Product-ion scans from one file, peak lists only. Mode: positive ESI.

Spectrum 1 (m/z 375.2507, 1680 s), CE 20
310.915 [3]
311.189 [1]
328.926 [2]
334.172 [3]
335.167 [18]
353.178 [1]
375.250 [100]

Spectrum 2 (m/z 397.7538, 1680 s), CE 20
184.073 [13]
262.253 [4]
271.155 [5]
319.194 [45]
320.198 [7]
337.205 [20]
345.210 [19]
357.249 [100]
357.750 [32]
360.221 [5]
377.762 [11]

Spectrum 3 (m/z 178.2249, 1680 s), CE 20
95.964 [4]
109.969 [16]
111.968 [4]
112.967 [10]
114.971 [39]
119.085 [5]
127.980 [48]
130.977 [5]
132.959 [14]
137.082 [10]
137.964 [11]
137.987 [10]
138.034 [5]
145.990 [37]
150.996 [10]
155.975 [100]
169.006 [5]
172.952 [7]

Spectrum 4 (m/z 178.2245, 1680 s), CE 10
112.967 [4]
114.971 [21]
137.964 [9]
137.987 [55]
155.975 [100]
172.952 [5]

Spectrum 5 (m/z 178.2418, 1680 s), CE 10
95.086 [7]
109.969 [7]
113.964 [7]
114.971 [11]
119.085 [5]
121.101 [5]
127.980 [10]
136.931 [6]
137.082 [6]
137.923 [6]
137.964 [100]
137.987 [36]
154.942 [16]
155.933 [6]
155.975 [87]
161.050 [15]
161.133 [23]
172.952 [31]

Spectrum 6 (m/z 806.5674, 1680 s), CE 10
184.073 [12]
747.491 [1]
806.567 [100]

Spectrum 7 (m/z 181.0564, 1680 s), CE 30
56.964 [100]
57.934 [11]
97.991 [10]
111.968 [4]
116.002 [11]
116.972 [79]
134.012 [9]
139.046 [7]
139.988 [16]
140.030 [19]
163.046 [19]
179.061 [21]
181.057 [23]

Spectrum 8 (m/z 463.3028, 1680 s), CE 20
171.138 [1]
184.073 [1]
463.303 [100]

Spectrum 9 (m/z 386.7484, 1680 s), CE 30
86.097 [7]
97.065 [5]
184.073 [100]
279.136 [5]
345.210 [13]

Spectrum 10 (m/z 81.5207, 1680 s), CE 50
54.034 [31]
56.965 [100]

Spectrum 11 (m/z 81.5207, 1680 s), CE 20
54.034 [11]
56.965 [100]

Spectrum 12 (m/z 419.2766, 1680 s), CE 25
57.069 [1]
71.085 [1]
85.100 [1]
86.095 [3]
95.084 [1]
124.999 [1]
155.009 [1]
163.015 [3]
181.025 [1]
184.072 [1]
313.205 [2]
319.194 [14]
320.198 [2]
335.167 [1]
337.205 [15]
338.208 [2]
360.221 [7]
361.225 [1]
419.277 [100]

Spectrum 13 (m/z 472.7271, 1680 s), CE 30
57.070 [17]
67.054 [18]
71.086 [19]
81.070 [28]
86.097 [50]
89.060 [30]
95.086 [27]
109.101 [19]
133.086 [26]
315.180 [25]
319.194 [85]
328.888 [16]
337.205 [100]
343.971 [15]
346.899 [16]
360.221 [21]
387.961 [62]
405.972 [26]
443.125 [27]
449.198 [37]
455.187 [19]
461.135 [46]

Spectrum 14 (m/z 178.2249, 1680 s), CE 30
55.934 [40]
55.945 [13]
68.942 [13]
92.966 [14]
96.937 [20]
109.969 [34]
110.977 [16]
112.966 [10]
114.948 [24]
114.971 [69]
119.085 [14]
127.980 [100]
132.959 [81]
136.055 [10]
137.987 [12]
138.034 [45]
145.990 [71]
150.996 [23]
155.975 [43]
161.050 [17]
169.006 [11]
172.952 [9]

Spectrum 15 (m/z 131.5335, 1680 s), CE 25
70.013 [9]
78.999 [23]
79.018 [12]
88.005 [100]
89.002 [9]
111.021 [12]
115.965 [40]
116.972 [4]

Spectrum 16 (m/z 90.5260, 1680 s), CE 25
56.965 [100]
60.044 [36]
72.081 [9]
74.975 [5]
88.023 [9]

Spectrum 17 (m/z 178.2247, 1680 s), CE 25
55.934 [25]
96.961 [6]
109.969 [11]
111.968 [4]
114.948 [5]
114.971 [100]
127.980 [30]
132.959 [13]
137.988 [20]
138.034 [12]
145.990 [22]
150.996 [6]
155.975 [24]
161.050 [6]

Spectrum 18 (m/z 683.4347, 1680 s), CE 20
86.096 [5]
104.107 [4]
184.073 [68]
185.077 [3]
199.169 [9]
264.268 [22]
265.272 [4]
502.499 [3]
683.434 [100]

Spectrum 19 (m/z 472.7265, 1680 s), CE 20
133.086 [19]
147.101 [13]
184.073 [14]
282.905 [25]
300.915 [17]
315.180 [79]
319.194 [69]
337.205 [68]
360.221 [16]
387.961 [100]
389.956 [23]
398.763 [18]
405.972 [49]
443.125 [49]
445.121 [16]
449.197 [47]
455.186 [32]
455.338 [43]
456.340 [14]
461.135 [78]
463.131 [15]
472.726 [20]

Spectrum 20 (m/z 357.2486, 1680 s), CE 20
72.079 [8]
184.073 [32]
220.934 [13]
270.906 [8]
287.884 [8]
288.922 [19]
293.898 [72]
310.899 [12]
311.908 [14]
316.216 [29]
316.233 [20]
316.717 [12]
316.736 [8]
316.913 [18]
317.178 [100]
325.221 [17]
333.916 [14]
335.188 [48]
336.729 [17]
348.243 [20]
348.746 [8]
357.247 [43]

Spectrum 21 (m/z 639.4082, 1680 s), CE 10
184.073 [5]
341.306 [1]
514.459 [3]
639.406 [100]

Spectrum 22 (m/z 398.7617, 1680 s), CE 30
86.096 [37]
163.015 [7]
184.073 [7]
313.205 [6]
319.194 [61]
320.198 [10]
337.205 [100]
338.208 [16]
360.221 [69]
361.224 [13]

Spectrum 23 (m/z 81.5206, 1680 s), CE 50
53.039 [9]
54.034 [31]
56.965 [100]
67.042 [28]

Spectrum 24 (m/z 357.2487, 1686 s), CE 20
72.081 [29]
184.073 [82]
247.242 [4]
262.253 [5]
264.268 [25]
265.253 [4]
265.272 [4]
293.898 [8]
311.295 [16]
316.234 [6]
317.179 [20]
333.852 [4]
335.189 [13]
348.244 [43]
348.745 [15]
357.249 [100]

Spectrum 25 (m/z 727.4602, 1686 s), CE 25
86.095 [6]
104.106 [1]
146.980 [4]
184.072 [8]
337.273 [5]
392.292 [1]
543.494 [1]
544.506 [12]
545.510 [1]
667.486 [1]
668.498 [18]
669.503 [2]
727.460 [100]

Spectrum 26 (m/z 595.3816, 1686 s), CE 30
58.063 [1]
59.071 [1]
86.094 [1]
104.105 [3]
184.072 [2]
297.952 [1]
301.000 [5]
459.263 [1]
511.235 [2]
595.381 [100]

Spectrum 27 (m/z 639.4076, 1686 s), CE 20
184.072 [1]
514.460 [2]
515.462 [1]
639.407 [100]

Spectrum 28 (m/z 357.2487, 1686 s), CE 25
72.081 [92]
81.070 [7]
83.086 [5]
86.096 [7]
90.091 [15]
95.085 [7]
109.101 [5]
184.073 [100]
236.237 [8]
264.269 [37]
265.272 [4]
293.898 [7]
310.900 [4]
311.295 [47]
312.298 [10]
317.179 [22]
333.852 [5]
335.189 [12]
348.243 [57]
348.745 [19]
357.249 [36]

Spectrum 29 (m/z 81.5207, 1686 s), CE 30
53.039 [26]
54.034 [43]
55.054 [11]
56.965 [100]
65.039 [6]
67.042 [35]
70.013 [7]
79.018 [12]
79.054 [22]

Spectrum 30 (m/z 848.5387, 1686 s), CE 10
184.070 [3]
478.327 [11]
502.327 [67]
503.330 [9]
540.302 [6]
780.550 [48]
781.553 [10]
848.537 [100]

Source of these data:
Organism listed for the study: Homo sapiens
Dataset: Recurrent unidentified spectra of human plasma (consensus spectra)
